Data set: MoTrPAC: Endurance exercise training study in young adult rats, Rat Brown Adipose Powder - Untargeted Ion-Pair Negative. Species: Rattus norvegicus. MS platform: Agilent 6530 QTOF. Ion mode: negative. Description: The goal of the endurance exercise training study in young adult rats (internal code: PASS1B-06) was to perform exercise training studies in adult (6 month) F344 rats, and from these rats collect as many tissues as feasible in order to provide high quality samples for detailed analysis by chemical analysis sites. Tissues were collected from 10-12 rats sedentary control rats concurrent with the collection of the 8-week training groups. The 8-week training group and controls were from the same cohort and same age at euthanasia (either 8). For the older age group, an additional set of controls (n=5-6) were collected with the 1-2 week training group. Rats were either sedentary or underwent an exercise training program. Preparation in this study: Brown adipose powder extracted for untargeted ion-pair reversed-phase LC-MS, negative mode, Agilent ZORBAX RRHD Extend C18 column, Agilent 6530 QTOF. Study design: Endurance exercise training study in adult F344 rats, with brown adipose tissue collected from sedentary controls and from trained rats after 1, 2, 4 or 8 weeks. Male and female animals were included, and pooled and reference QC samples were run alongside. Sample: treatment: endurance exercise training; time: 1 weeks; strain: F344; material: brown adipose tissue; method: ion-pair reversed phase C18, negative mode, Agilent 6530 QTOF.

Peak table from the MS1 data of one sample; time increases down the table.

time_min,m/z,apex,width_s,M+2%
7.12,429.016,2.6e3,6,-
7.12,318.973,2.4e3,12,-
7.12,453.016,2.3e3,12,-
7.12,540.969,2.2e3,7,-
7.14,200.955,3.0e3,9,-
7.16,782.060,8.3e3,3,-
7.16,747.080,7.1e3,5,-
7.16,1086.137,4.1e3,12,-
7.16,178.019,3.8e3,5,-
7.16,944.116,3.7e3,3,-
7.16,796.076,3.4e3,3,-
7.16,722.061,3.4e3,3,-
7.16,328.938,3.2e3,3,-
7.16,856.098,3.1e3,4,-
7.16,804.041,2.3e3,3,-
7.17,698.078,8.5e3,11,-
7.17,720.055,8.3e3,4,-
7.17,892.121,7.8e3,7,23
7.17,1013.132,6.5e3,9,-
7.17,906.137,4.5e3,4,-
7.17,578.026,3.8e3,10,-
7.17,864.126,3.5e3,3,-
7.19,1013.634,3.4e3,9,-
7.21,99.118,4.1e3,5,-
7.21,60.215,2.3e3,4,-
7.22,60.266,3.1e3,5,-
7.22,963.156,2.8e3,10,-
7.22,60.319,2.6e3,5,-
7.22,356.059,2.6e3,6,-
7.24,408.012,3.0e3,8,-
7.24,681.077,2.2e3,11,-
7.26,1012.632,8.5e3,9,-
7.26,951.607,2.3e3,9,-
7.27,720.053,1.0e4,5,38
7.27,1015.639,8.3e3,5,-
7.27,638.024,7.6e3,11,-
7.27,576.031,7.1e3,11,-
7.27,954.614,5.3e3,5,-
7.27,673.094,4.5e3,10,-
7.27,1064.626,3.7e3,5,-
7.27,700.075,3.6e3,11,-
7.27,603.050,3.6e3,12,-
7.27,820.090,3.5e3,11,-
7.27,559.029,3.1e3,10,-
7.27,1023.621,3.0e3,5,-
7.27,655.993,2.6e3,12,-
7.27,418.971,2.3e3,6,-
7.27,778.041,2.2e3,5,-
7.27,551.045,2.2e3,9,-
7.27,787.115,2.1e3,10,-
7.27,826.107,2.1e3,8,-
7.29,782.060,7.7e3,6,-
7.29,793.171,4.0e3,13,-
7.29,726.041,3.8e3,5,-
7.29,270.932,3.2e3,4,-
7.29,802.029,3.2e3,5,-
7.29,1034.615,2.1e3,4,-
7.29,804.045,2.0e3,7,-
7.31,944.114,3.2e3,12,-
7.31,119.948,2.4e3,14,-
7.31,1004.131,2.2e3,6,-
7.31,829.081,2.0e3,5,-
7.34,358.947,3.1e3,7,-
7.34,425.973,2.7e3,13,-
7.34,343.969,2.7e3,10,-
7.34,1023.101,2.5e3,7,-
7.34,383.982,2.4e3,7,-
7.34,1029.115,2.2e3,9,-
7.36,407.022,7.2e3,7,-
7.36,645.096,6.9e3,5,-
7.36,219.979,5.2e3,14,-
7.36,344.025,4.3e3,8,-
7.36,385.040,3.5e3,6,-
7.36,502.016,2.8e3,8,-
7.36,301.981,2.6e3,12,-
7.36,1105.104,2.1e3,7,-
7.36,507.975,2.1e3,8,-
7.37,404.048,9.5e3,8,-
7.37,143.992,6.0e3,12,-
7.37,426.028,5.8e3,9,-
7.37,421.970,5.3e3,7,-
7.37,343.999,4.3e3,9,-
7.37,420.017,3.7e3,7,-
7.37,508.032,2.9e3,7,-
7.37,667.078,2.5e3,6,-
7.37,494.057,2.3e3,7,-
7.39,259.023,9.3e3,12,-
7.39,474.968,3.4e3,13,-
7.39,429.006,2.9e3,7,-
7.39,356.994,2.8e3,15,-
7.39,582.074,2.8e3,9,-
7.39,350.978,2.6e3,16,-
7.39,328.059,2.1e3,16,-
7.39,604.056,2.1e3,7,-
7.39,432.043,2.0e3,7,-
7.41,440.970,3.8e3,9,-
7.41,358.949,3.7e3,13,-
7.41,482.980,3.5e3,7,-
7.41,347.014,2.8e3,10,-
7.41,117.929,2.7e3,10,-
7.41,540.971,2.3e3,11,-
7.41,476.965,2.2e3,13,-
7.41,520.987,2.2e3,12,-
7.42,463.013,6.8e3,12,-
7.42,440.964,4.0e3,9,-
7.42,580.985,3.8e3,11,-
7.42,587.003,2.9e3,13,-
7.42,434.952,2.8e3,11,-
7.42,364.961,2.4e3,6,-
7.42,598.958,2.4e3,14,-
7.42,378.981,2.0e3,15,-
7.44,340.996,8.1e3,13,-
7.44,282.958,4.0e3,11,-
7.44,416.981,3.5e3,10,-
7.44,556.971,3.1e3,26,-
7.44,662.988,2.6e3,6,-
7.44,173.014,2.6e3,16,-
7.44,532.998,2.5e3,11,-
7.44,526.978,2.2e3,17,-
7.44,700.117,2.0e3,6,-
7.46,171.987,6.6e3,13,-
7.46,480.985,5.1e3,12,-
7.46,276.942,3.5e3,15,-
7.46,450.993,3.4e3,7,-
7.46,508.977,2.8e3,12,-
7.46,491.002,2.7e3,9,-
7.46,415.020,2.7e3,6,-
7.46,368.988,2.7e3,17,-
7.46,333.018,2.7e3,11,-
7.46,134.895,2.1e3,18,-
7.46,272.995,2.0e3,12,-
7.47,169.012,5.1e3,13,-
7.47,409.004,4.1e3,6,-
7.47,327.001,3.8e3,14,-
7.47,538.999,2.2e3,15,-
7.49,344.976,2.2e3,11,-
7.49,548.994,2.2e3,10,-
7.51,187.982,5.9e3,8,-
7.51,189.009,4.9e3,8,-
7.51,213.002,3.9e3,6,-
7.51,425.000,3.6e3,7,-
7.51,431.010,3.3e3,6,-
7.51,85.028,3.3e3,4,-
7.51,370.989,3.0e3,5,-
7.51,115.997,2.8e3,7,-
7.51,103.041,2.8e3,22,-
7.51,393.011,2.5e3,4,-
7.51,507.003,2.4e3,5,-
7.51,184.977,2.3e3,5,-
7.51,271.012,2.1e3,7,-
7.51,377.002,2.0e3,8,-
7.52,103.004,9.3e3,6,-
7.52,355.004,9.2e3,6,-
7.52,342.996,4.1e3,7,-
7.52,185.006,3.9e3,6,-
7.52,113.023,3.8e3,6,-
7.52,448.999,3.2e3,13,-
7.52,606.989,3.2e3,4,-
7.52,442.975,3.0e3,21,-
7.52,349.013,2.7e3,7,-
7.52,476.103,2.7e3,4,-
7.52,360.970,2.6e3,11,-
7.52,568.982,2.3e3,6,-
7.54,87.010,1.0e4,10,-
7.54,464.999,5.6e3,6,-
7.54,244.999,4.6e3,14,-
7.54,512.972,2.2e3,9,-
7.54,439.980,2.2e3,9,-
7.54,160.963,2.0e3,7,-
7.56,320.093,5.5e3,5,-
7.56,342.075,2.9e3,7,-
7.56,197.007,2.8e3,11,-
7.56,421.005,2.2e3,12,-
7.57,311.016,6.3e3,10,-
7.57,459.028,3.7e3,3,-
7.57,415.007,3.5e3,14,-
7.57,432.113,3.0e3,8,-
7.57,413.082,2.4e3,7,-
7.57,524.978,2.4e3,10,-
7.59,490.993,4.2e3,6,-
7.59,131.946,3.5e3,15,-
7.59,393.019,3.3e3,6,-
7.59,572.988,3.2e3,12,-
7.59,497.004,2.8e3,12,-
7.59,466.988,2.7e3,13,-
7.61,132.924,7.9e3,33,-
7.61,99.927,3.6e3,15,-
7.61,382.013,2.7e3,17,-
7.61,236.949,2.2e3,6,-
7.62,100.935,4.4e3,15,-
7.62,516.957,4.2e3,17,-
7.62,313.991,3.0e3,10,-
7.62,677.101,2.3e3,6,-
7.64,400.982,4.2e3,10,-
7.64,392.966,3.7e3,32,-
7.64,218.007,2.9e3,17,-
7.64,343.031,2.8e3,24,-
7.64,185.044,2.6e3,13,-
7.64,545.014,2.6e3,15,-
7.64,465.987,2.4e3,17,-
7.64,518.957,2.2e3,12,-
7.66,374.994,6.6e3,34,-
7.66,456.995,4.0e3,17,-
7.66,223.021,3.4e3,14,-
7.66,562.984,3.1e3,23,-
7.66,363.008,3.1e3,14,-
7.66,540.972,2.7e3,12,-
7.66,520.984,2.6e3,9,-
7.66,622.973,2.4e3,30,-
7.66,343.969,2.2e3,15,-
7.67,296.185,6.6e3,13,-
7.67,587.004,5.8e3,12,-
7.67,440.964,4.3e3,14,-
7.67,416.983,4.2e3,14,-
7.67,454.174,4.0e3,14,-
7.67,511.015,3.1e3,30,-
7.67,438.985,2.6e3,9,-
7.67,472.148,2.5e3,14,-
7.67,464.990,2.2e3,10,-
7.67,215.922,2.1e3,13,-
7.67,272.127,2.1e3,4,-
7.67,574.960,2.1e3,5,-
7.69,505.002,1.0e4,13,-
7.69,387.026,7.4e3,17,-
7.69,498.985,7.3e3,15,-
7.69,480.986,6.8e3,12,-
7.69,358.952,4.3e3,12,-
7.69,119.948,3.3e3,12,-
7.69,604.969,2.7e3,11,-
7.69,334.980,2.7e3,14,-
7.69,429.006,2.5e3,7,-
7.69,546.989,2.5e3,13,-
7.69,402.972,2.4e3,13,-
7.69,628.992,2.3e3,8,-
7.71,398.983,8.0e3,17,-
7.71,651.035,4.9e3,4,-
7.71,372.171,4.8e3,15,-
7.71,629.054,4.5e3,5,-
7.71,469.029,3.8e3,13,-
7.71,598.958,3.5e3,12,-
7.71,444.974,3.2e3,5,-
7.71,524.983,2.9e3,6,-
7.71,378.188,2.7e3,14,-
7.71,662.989,2.2e3,13,-
7.71,528.971,2.2e3,12,-
7.72,407.019,7.0e3,7,-
7.72,483.000,6.7e3,7,-
7.72,236.972,6.7e3,27,-
7.72,489.022,5.6e3,6,-
7.72,409.994,5.4e3,8,-
7.72,306.050,4.9e3,6,-
7.72,511.227,4.8e3,7,-
7.72,400.992,4.3e3,7,-
7.72,390.144,4.2e3,15,-
7.72,347.012,4.0e3,14,-
7.72,176.989,3.8e3,13,-
7.72,522.971,3.7e3,13,-
7.72,474.969,3.6e3,18,-
7.72,434.952,3.4e3,15,-
7.72,318.976,3.3e3,29,-
7.72,673.018,3.3e3,6,-
7.72,494.201,2.9e3,7,-
7.72,571.022,2.9e3,8,-
7.72,382.985,2.8e3,12,-
7.72,258.992,2.4e3,15,-
7.72,585.042,2.2e3,9,-
7.72,491.997,2.2e3,9,-
7.72,538.998,2.1e3,8,-
7.72,478.950,2.0e3,8,-
7.74,463.013,8.9e3,14,-
7.74,316.980,5.8e3,33,-
7.74,115.922,4.9e3,15,-
7.74,438.992,3.1e3,6,-
7.74,424.004,2.8e3,12,-
7.74,215.185,2.8e3,20,-
7.74,261.030,2.5e3,23,-
7.74,277.182,2.3e3,17,-
7.74,378.105,2.3e3,10,-
7.76,143.992,6.4e3,15,-
7.76,341.024,5.2e3,8,-
7.76,425.973,3.3e3,14,-
7.76,445.012,2.6e3,12,-
7.76,457.150,2.0e3,12,-
7.77,237.952,2.9e3,15,-
7.77,383.985,2.6e3,17,-
7.79,276.942,4.9e3,18,-
7.79,344.001,4.2e3,7,-
7.79,319.955,2.4e3,23,-
7.79,299.160,2.3e3,17,-
7.81,219.979,5.0e3,18,-
7.81,282.959,4.1e3,17,-
7.81,512.972,2.3e3,5,-
7.81,451.005,2.3e3,7,-
7.81,279.918,2.1e3,13,-
7.82,96.970,1.1e4,10,-
7.82,200.955,4.7e3,7,-
7.82,429.020,3.7e3,6,-
7.82,250.995,2.0e3,8,-
7.84,168.991,7.0e3,8,-
7.84,253.969,6.3e3,6,-
7.84,338.989,5.4e3,5,-
7.84,360.972,4.9e3,6,-
7.86,295.020,2.5e3,7,-
7.87,268.917,2.9e3,7,-
7.87,261.029,2.7e3,4,-
7.87,188.018,2.4e3,8,-
7.87,605.040,2.2e3,8,-
7.89,583.058,6.2e3,8,-
7.89,511.037,5.6e3,6,-
7.89,1163.077,4.3e3,6,-
7.89,599.986,3.6e3,6,-
7.90,449.057,1.0e4,5,-
7.90,839.041,8.6e3,6,13
7.90,427.013,7.6e3,7,-
7.90,429.988,6.8e3,7,-
7.90,78.960,5.0e3,13,-
7.90,861.025,4.6e3,6,22
7.90,481.016,4.6e3,5,-
7.90,302.003,4.1e3,7,-
7.90,691.028,3.7e3,5,-
7.90,1185.057,3.6e3,5,-
7.90,685.011,3.6e3,8,-
7.90,483.992,3.4e3,6,-
7.90,280.023,3.1e3,6,-
7.90,509.017,2.9e3,7,-
7.90,946.005,2.5e3,6,-
7.90,789.003,2.3e3,6,-
7.90,706.991,2.1e3,6,-
7.92,1015.062,1.0e4,6,-
7.92,754.023,8.9e3,6,-
7.92,386.024,8.4e3,6,-
7.92,423.971,7.4e3,7,-
7.92,748.007,5.6e3,6,-
7.92,1009.046,5.3e3,6,17
7.92,502.999,5.2e3,7,-
7.92,486.967,4.9e3,7,-
7.92,438.969,4.6e3,7,-
7.92,505.975,3.6e3,6,-
7.92,767.022,3.4e3,6,-
7.92,832.985,2.9e3,6,-
7.92,211.001,2.6e3,6,-
7.92,1031.026,2.5e3,7,-
7.92,1100.041,2.4e3,9,-
7.92,442.984,2.3e3,6,-
7.94,492.983,8.2e3,6,-
7.94,1037.929,5.6e3,4,-
7.94,769.988,2.7e3,6,-
7.94,1094.022,2.7e3,5,-
7.94,789.073,2.5e3,4,-
7.94,511.991,2.0e3,7,-
7.95,577.961,2.3e3,7,-
8.00,1034.061,4.7e3,5,-
8.00,516.956,3.3e3,7,-
8.00,1056.041,3.0e3,5,-
8.00,96.963,2.9e3,5,-
8.00,59.010,2.6e3,6,-
8.00,422.966,2.1e3,5,-
8.02,434.041,7.5e3,5,-
8.02,368.996,7.3e3,6,-
8.02,1065.041,5.6e3,6,-
8.02,1087.022,2.6e3,6,-
8.02,1049.072,2.4e3,6,-
8.04,717.019,1.1e4,6,8
8.04,1043.061,1.1e4,6,14
8.04,1117.040,9.7e3,5,-
8.04,446.934,7.1e3,6,-
8.04,1102.031,6.9e3,6,-
8.04,444.982,6.1e3,6,-
8.04,459.989,5.4e3,6,-
8.04,461.943,5.1e3,6,-
8.04,517.001,4.6e3,6,-
8.04,1066.065,4.3e3,5,-
8.04,1073.579,3.5e3,5,-
8.04,447.950,3.5e3,6,-
8.04,782.062,3.4e3,6,-
8.04,532.007,3.2e3,17,-
8.04,78.954,3.1e3,6,-
8.04,453.968,2.8e3,6,-
8.04,795.974,2.5e3,6,-
8.04,895.048,2.5e3,5,-
8.04,797.074,2.2e3,5,-
8.04,450.994,2.2e3,6,-
8.04,510.944,2.2e3,4,-
8.04,1069.062,2.2e3,5,-
8.04,902.554,2.1e3,4,-
8.05,1110.070,1.0e4,5,-
8.05,816.999,7.3e3,6,-
8.05,810.984,6.2e3,6,-
8.05,832.009,5.8e3,6,-
8.05,1111.057,5.4e3,5,-
8.05,1132.050,4.4e3,5,-
8.05,525.952,3.4e3,6,-
8.05,1076.565,3.0e3,5,-
8.05,1084.072,2.9e3,4,-
8.05,801.991,2.8e3,6,-
8.05,607.028,2.7e3,6,-
8.05,749.036,2.6e3,4,-
8.05,1133.038,2.5e3,5,-
8.05,1065.578,2.5e3,5,-
8.05,1091.573,2.2e3,4,-
